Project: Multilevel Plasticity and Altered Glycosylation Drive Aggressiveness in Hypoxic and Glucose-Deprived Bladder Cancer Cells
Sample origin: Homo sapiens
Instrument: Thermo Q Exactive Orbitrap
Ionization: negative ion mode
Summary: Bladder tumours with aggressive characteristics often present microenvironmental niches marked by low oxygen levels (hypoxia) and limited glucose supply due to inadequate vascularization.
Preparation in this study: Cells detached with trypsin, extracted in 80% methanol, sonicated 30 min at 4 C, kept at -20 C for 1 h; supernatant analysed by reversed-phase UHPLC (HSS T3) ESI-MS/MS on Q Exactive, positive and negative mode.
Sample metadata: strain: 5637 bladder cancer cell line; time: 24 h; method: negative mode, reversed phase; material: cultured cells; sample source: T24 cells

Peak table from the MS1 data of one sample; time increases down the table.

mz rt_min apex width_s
853.5816 8.74 4.8e4 81
109.0286 8.74 4.6e4 116
130.9961 8.74 3.9e4 14
100.9250 8.74 3.7e4 26
789.5501 8.74 3.3e4 8
144.9228 8.76 5.3e5 56
329.1293 8.76 5.2e5 7
267.1586 8.76 1.7e5 7
346.1194 8.76 1.4e5 7
343.2288 8.76 1.1e5 7
318.0704 8.76 8.5e4 5
284.2685 8.76 4.6e4 15
224.8559 8.76 4.4e4 57
129.9905 8.79 4.5e5 105
205.1598 8.79 1.6e5 7
828.5797 8.79 1.6e5 133
121.9432 8.79 1.3e5 140
450.3004 8.79 9.7e4 8
788.5843 8.79 5.3e4 82
149.0093 8.79 3.9e4 7
855.5974 8.79 3.9e4 24
480.3112 8.81 3.1e5 7
257.2129 8.81 7.9e4 18
826.5635 8.81 7.0e4 120
112.9882 8.81 7.0e4 72
378.9192 8.81 3.4e4 46
347.1726 8.83 3.3e5 5
790.5632 8.83 2.0e5 125
261.1503 8.83 9.3e4 5
852.5793 8.83 7.4e4 138
744.5575 8.83 5.9e4 88
105.9693 8.83 3.6e4 24
116.9318 8.83 3.5e4 9
180.9886 8.83 3.3e4 31
132.9953 8.85 8.2e4 91
749.5181 8.85 7.6e4 148
346.9552 8.85 3.3e4 62
182.9802 8.88 1.1e5 76
155.0206 8.88 7.6e4 140
568.3639 8.90 1.1e5 8
213.9957 8.90 1.0e5 39
104.9529 8.90 5.6e4 96
748.5173 8.92 1.9e5 148
295.2287 8.92 1.8e5 18
154.0140 8.92 5.6e4 215
859.5368 8.92 3.3e4 61
342.9609 8.92 3.3e4 7
299.2600 8.94 2.4e5 9
181.9892 8.94 2.3e5 53
229.9697 8.94 2.0e5 47
134.0465 8.94 9.1e4 191
168.0021 8.94 5.7e4 61
807.5885 8.94 3.7e4 20
184.9270 8.94 3.7e4 18
211.9467 8.97 1.0e5 53
112.9802 8.97 5.1e4 22
92.9269 8.97 4.3e4 9
327.2551 8.97 3.8e4 15
132.9910 8.99 4.8e5 192
347.2602 8.99 1.3e5 9
182.9808 8.99 1.0e5 122
101.9799 8.99 8.3e4 54
182.9299 8.99 8.2e4 53
796.5495 8.99 4.4e4 119
119.9252 8.99 4.1e4 57
96.9686 8.99 3.2e4 8
103.9723 9.01 7.3e4 92
111.0079 9.01 3.3e4 14
250.0563 9.03 3.1e5 57
249.1501 9.03 2.1e5 7
166.9933 9.03 1.8e5 182
282.0628 9.03 9.3e4 42
157.0112 9.03 6.9e4 117
182.9852 9.06 2.6e5 87
258.1507 9.06 1.8e5 7
228.9900 9.06 4.2e4 53
159.9856 9.06 3.2e4 19
131.0355 9.08 8.3e4 82
158.0276 9.08 5.4e4 45
817.5827 9.08 4.1e4 88
146.9821 9.08 3.5e4 22
169.0154 9.08 3.4e4 10
174.0016 9.10 2.6e5 58
264.1614 9.10 1.1e5 24
791.5662 9.10 8.7e4 120
291.1611 9.10 4.8e4 62
342.9608 9.10 3.2e4 62
263.2024 9.15 8.3e4 8
112.9805 9.15 6.4e4 56
146.9746 9.15 5.4e4 22
183.0544 9.15 4.5e4 96
235.9539 9.15 3.8e4 27
130.9998 9.15 3.7e4 7
116.9347 9.15 3.3e4 12
183.0024 9.17 9.7e4 12
297.2443 9.19 2.9e5 35
216.8809 9.19 8.6e4 60
333.2213 9.19 6.7e4 14
95.0240 9.19 3.5e4 46
119.9461 9.22 3.6e5 148
213.1861 9.22 2.1e5 8
585.3541 9.22 1.4e5 8
737.5400 9.22 8.7e4 91
558.3349 9.22 7.6e4 7
377.2741 9.22 6.7e4 134
189.8615 9.22 3.9e4 33
109.0510 9.24 4.8e5 131
136.0621 9.24 2.2e5 126
146.9611 9.24 1.3e5 22
176.8744 9.24 5.9e4 33
824.5475 9.24 4.7e4 65
190.8427 9.24 4.4e4 68
251.1332 9.24 4.2e4 14
182.9967 9.26 7.9e4 31
182.9737 9.26 7.7e4 19
146.9547 9.26 4.2e4 29
125.8993 9.26 3.7e4 19
116.9319 9.26 3.1e4 33
243.8997 9.28 2.8e5 148
225.1862 9.28 1.6e5 12
245.8953 9.28 1.2e5 160
358.9737 9.28 1.1e5 265
183.0036 9.28 9.9e4 15
356.9767 9.28 7.2e4 108
855.5961 9.28 4.0e4 91
198.8505 9.28 3.6e4 66
173.8286 9.31 1.3e5 66
271.1922 9.31 1.1e5 5
257.2129 9.31 6.4e4 22
360.9710 9.31 6.0e4 134
112.9810 9.31 4.9e4 23
146.9758 9.31 3.3e4 15
192.8401 9.33 5.0e4 57
506.3260 9.33 4.1e4 5
146.9711 9.33 3.9e4 26
390.9379 9.33 3.9e4 56
807.5899 9.33 3.5e4 18
283.2287 9.35 4.6e4 76
211.1339 9.35 4.5e4 90
219.8455 9.35 4.0e4 18
110.0351 9.35 3.5e4 74
258.8198 9.35 3.4e4 12
255.8228 9.37 4.9e5 20
257.8198 9.37 4.8e5 22
182.0681 9.37 2.7e5 130
259.8169 9.37 1.7e5 20
213.8796 9.37 6.5e4 23
112.9525 9.37 4.3e4 96
155.0707 9.37 3.8e4 72
145.0152 9.37 3.6e4 11
171.8311 9.40 5.5e5 69
774.5316 9.40 1.8e5 146
106.0401 9.40 6.4e4 104
182.9624 9.40 4.2e4 18
256.8227 9.40 3.7e4 12
153.8680 9.42 5.3e5 52
155.8651 9.42 3.7e5 50
201.8020 9.42 2.2e5 33
392.9349 9.42 8.1e4 48
394.9321 9.42 6.1e4 45
109.0398 9.42 5.1e4 118
196.8112 9.42 5.1e4 29
198.8082 9.42 4.8e4 34
222.8300 9.42 4.6e4 34
118.0402 9.42 4.5e4 126
220.8145 9.42 3.8e4 8
146.9822 9.42 3.6e4 16
271.2287 9.44 3.3e5 7
193.8155 9.44 1.1e5 29
154.8681 9.44 6.1e4 50
90.0267 9.44 4.9e4 156
224.8270 9.44 4.1e4 41
92.9269 9.44 3.6e4 45
157.8621 9.47 5.9e4 45
147.0306 9.47 4.9e4 57
594.3798 9.47 4.0e4 5
775.5345 9.49 8.3e4 106
816.5813 9.49 7.1e4 111
812.5839 9.49 5.5e4 119
466.3327 9.53 1.1e5 8
182.9818 9.53 1.0e5 54
131.0356 9.53 8.6e4 16
370.9923 9.53 5.9e4 122
134.8991 9.53 3.3e4 7
529.2824 9.56 4.5e5 5
201.9060 9.56 1.2e5 87
275.1662 9.56 1.2e5 15
284.2684 9.56 5.6e4 116
172.8422 9.56 4.1e4 35
128.0345 9.58 2.3e5 5
137.0348 9.58 1.5e5 5
269.2494 9.58 4.9e4 30
201.1132 9.58 4.6e4 72
125.8992 9.58 4.1e4 22
164.0712 9.58 3.8e4 79
736.5261 9.58 3.7e4 41
180.0663 9.58 3.6e4 15
447.2766 9.60 2.2e5 4
764.5576 9.60 1.6e5 115
406.9504 9.60 8.9e4 58
